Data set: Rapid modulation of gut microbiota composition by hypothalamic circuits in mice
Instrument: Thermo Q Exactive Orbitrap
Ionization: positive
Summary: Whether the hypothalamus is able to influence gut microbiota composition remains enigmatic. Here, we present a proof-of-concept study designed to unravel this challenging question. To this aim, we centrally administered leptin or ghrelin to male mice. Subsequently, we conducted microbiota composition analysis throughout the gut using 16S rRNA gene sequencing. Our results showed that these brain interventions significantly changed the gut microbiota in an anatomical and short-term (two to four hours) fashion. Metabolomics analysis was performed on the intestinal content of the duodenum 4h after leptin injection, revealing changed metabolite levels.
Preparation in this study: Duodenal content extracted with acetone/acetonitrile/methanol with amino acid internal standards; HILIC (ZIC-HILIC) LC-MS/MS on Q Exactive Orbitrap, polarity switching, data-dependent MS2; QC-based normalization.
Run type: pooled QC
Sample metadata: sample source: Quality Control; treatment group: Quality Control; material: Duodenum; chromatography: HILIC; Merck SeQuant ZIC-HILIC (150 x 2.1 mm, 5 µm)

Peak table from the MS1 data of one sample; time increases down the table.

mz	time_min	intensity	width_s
194.0481	7.73	2.5e5	19
768.5526	7.73	2.0e5	13
508.3397	7.73	1.6e5	13
439.2905	7.73	1.4e5	20
103.9551	7.73	1.3e5	74
159.1240	7.73	8.5e4	39
110.0600	7.73	7.0e4	58
105.9534	7.73	5.5e4	62
132.0655	7.73	5.3e4	101
86.0235	7.73	4.9e4	29
195.1130	7.73	4.4e4	39
263.1421	7.78	8.6e5	16
204.1230	7.78	1.8e5	26
348.1946	7.78	1.1e5	23
130.0974	7.78	4.5e4	23
144.1019	7.84	6.1e5	16
188.1280	7.84	4.4e5	19
88.0869	7.84	4.4e5	10
297.1263	7.84	3.8e5	10
222.0972	7.84	3.0e5	13
413.2755	7.84	2.4e5	13
194.0658	7.84	2.3e5	16
204.0866	7.84	2.3e5	13
177.0393	7.84	2.0e5	16
371.3264	7.84	1.8e5	19
313.0111	7.84	1.1e5	13
83.0688	7.84	9.9e4	101
447.2623	7.84	9.0e4	32
81.0643	7.84	5.2e4	98
459.2635	7.84	5.1e4	23
83.0425	7.84	4.8e4	26
148.0604	7.84	4.8e4	29
206.0447	7.89	6.9e5	10
67.0418	7.89	5.0e5	71
130.1087	7.89	4.9e5	81
435.2599	7.89	4.3e5	10
233.1494	7.89	3.6e5	10
160.1870	7.89	3.2e5	10
160.0773	7.89	2.4e5	13
62.0603	7.89	2.3e5	23
70.0652	7.89	2.2e5	13
394.1794	7.89	1.8e5	10
122.0270	7.89	1.4e5	36
152.0571	7.89	1.4e5	19
111.0553	7.89	1.3e5	71
449.2747	7.89	1.0e5	10
153.0658	7.89	8.6e4	45
115.0632	7.89	8.5e4	45
159.1129	7.89	8.0e4	19
288.1801	7.89	5.4e4	13
156.1019	7.89	3.8e4	32
222.1346	7.89	3.7e4	33
84.0574	7.94	1.1e6	69
110.0200	7.94	9.1e5	46
64.0160	7.94	8.3e5	16
79.0291	7.94	6.8e5	117
196.0968	7.94	6.2e5	10
72.0808	7.94	6.0e5	52
146.1175	7.94	6.0e5	13
105.0423	7.94	5.8e5	29
343.2949	7.94	5.4e5	13
401.2753	7.94	4.5e5	13
120.0807	7.94	4.1e5	13
79.9898	7.94	2.6e5	42
101.0790	7.94	2.3e5	75
115.0865	7.94	2.1e5	71
194.1175	7.94	2.0e5	71
83.0684	7.94	1.6e5	23
102.1277	7.94	1.5e5	71
141.1022	7.94	1.5e5	85
69.0448	7.94	1.4e5	39
113.0709	7.94	1.3e5	75
180.9895	7.94	1.1e5	26
131.0926	7.94	1.0e5	39
274.1756	7.94	1.0e5	13
130.5333	7.94	9.9e4	26
124.0870	7.94	9.7e4	42
82.0527	7.94	9.7e4	104
179.0637	7.94	9.2e4	75
169.0971	7.94	9.1e4	71
178.1225	7.94	8.6e4	26
324.2893	7.94	8.5e4	91
89.5066	7.94	8.0e4	20
147.9837	7.94	7.8e4	68
117.0658	7.94	7.8e4	42
110.5217	7.94	7.7e4	16
136.0756	7.94	7.1e4	13
143.1179	7.94	7.1e4	45
115.0753	7.94	7.0e4	29
141.0658	7.94	6.8e4	65
213.9827	7.94	6.7e4	26
267.1714	7.94	6.3e4	65
227.1753	7.94	5.4e4	26
141.9583	7.94	5.4e4	42
138.0661	7.94	5.2e4	43
156.0768	7.94	4.9e4	49
97.0396	7.94	4.9e4	68
210.1123	7.94	4.6e4	23
208.1330	7.94	4.3e4	23
183.1125	7.94	3.5e4	36
316.2226	8.00	1.1e6	32
141.1134	8.00	6.7e5	65
316.1750	8.00	5.7e5	13
128.0818	8.00	3.2e5	16
138.0913	8.00	2.9e5	71
171.1491	8.00	2.5e5	75
512.3440	8.00	2.2e5	16
210.0915	8.00	1.6e5	42
354.3363	8.00	1.3e5	20
350.2068	8.00	1.3e5	26
155.0814	8.00	1.2e5	26
195.0878	8.00	1.1e5	23
185.1284	8.00	1.0e5	19
121.0648	8.00	1.0e5	42
145.1084	8.00	9.9e4	13
109.0760	8.00	9.8e4	13
112.0757	8.00	9.2e4	20
152.0818	8.00	8.0e4	71
138.9954	8.00	7.7e4	20
97.0760	8.00	7.6e4	68
131.1178	8.00	7.5e4	88
93.0448	8.00	7.4e4	101
75.0553	8.00	7.3e4	39
96.0574	8.00	7.0e4	78
134.0811	8.00	6.5e4	78
134.0712	8.00	6.1e4	71
425.3371	8.00	6.0e4	91
372.3104	8.00	5.9e4	52
117.1022	8.00	5.2e4	75
242.1496	8.00	4.5e4	153
94.0620	8.00	4.0e4	39
104.0706	8.05	8.8e5	82
792.5885	8.05	2.8e5	13
83.0718	8.05	8.0e4	30
174.1279	8.05	5.9e4	17
68.0496	8.05	4.4e4	91
304.1753	8.11	6.3e5	13
794.6049	8.11	4.1e5	13
202.1801	8.11	2.5e5	10
84.0662	8.11	1.3e5	39
768.5876	8.16	7.1e5	13
768.5533	8.16	2.4e5	17
83.0735	8.16	5.3e4	30
800.6151	8.22	8.2e5	13
217.1545	8.22	4.8e5	10
387.2598	8.22	3.6e5	13
224.0115	8.22	1.4e5	59
184.0651	8.22	1.1e5	13
302.2070	8.28	1.1e6	17
60.0809	8.28	9.1e5	16
60.0446	8.33	6.3e5	29
744.5890	8.33	5.1e5	10
83.0398	8.33	4.3e5	30
399.2596	8.33	3.6e5	13
140.0797	8.33	3.0e5	10
83.0657	8.33	1.3e5	20
206.1266	8.38	9.0e5	10
104.0773	8.38	7.9e5	10
346.2333	8.38	4.3e5	22
76.0757	8.38	3.2e5	26
182.0301	8.44	6.9e5	10
336.1896	8.44	2.6e5	22
108.0572	8.49	1.9e5	29
181.9880	8.49	7.6e4	39
139.1133	8.54	1.1e6	26
332.2162	8.54	7.9e5	13
209.0921	8.54	5.4e5	16
61.0844	8.54	3.0e5	22
110.5216	8.54	2.9e5	29
140.0704	8.54	1.7e5	26
138.1218	8.60	1.1e6	13
263.1385	8.60	7.9e5	13
288.1911	8.60	7.5e5	13
104.0949	8.60	6.9e5	16
64.0159	8.60	6.8e5	13
240.1016	8.60	6.1e5	22
429.2698	8.60	3.9e5	13
530.2965	8.60	3.0e5	19
104.0930	8.60	2.7e5	19
360.2124	8.60	1.6e5	29
276.1803	8.65	8.6e5	10
112.0506	8.65	4.9e5	22
385.2440	8.65	4.3e5	23
360.1912	8.65	4.1e5	10
88.1120	8.65	3.2e5	13
79.9897	8.65	2.8e5	23
197.0008	8.65	1.4e5	45
184.9855	8.65	1.4e5	16
813.6839	8.70	4.6e5	13
759.6346	8.70	1.3e5	16
246.1333	8.70	1.3e5	16
117.0658	8.70	7.4e4	26
139.1250	8.76	1.1e6	19
161.0919	8.76	7.0e5	10
701.5587	8.76	7.0e5	10
706.5861	8.76	6.8e5	13
470.2968	8.76	6.4e5	13
61.0399	8.76	6.3e5	61
731.6054	8.76	6.1e5	10
132.0624	8.76	5.4e5	23
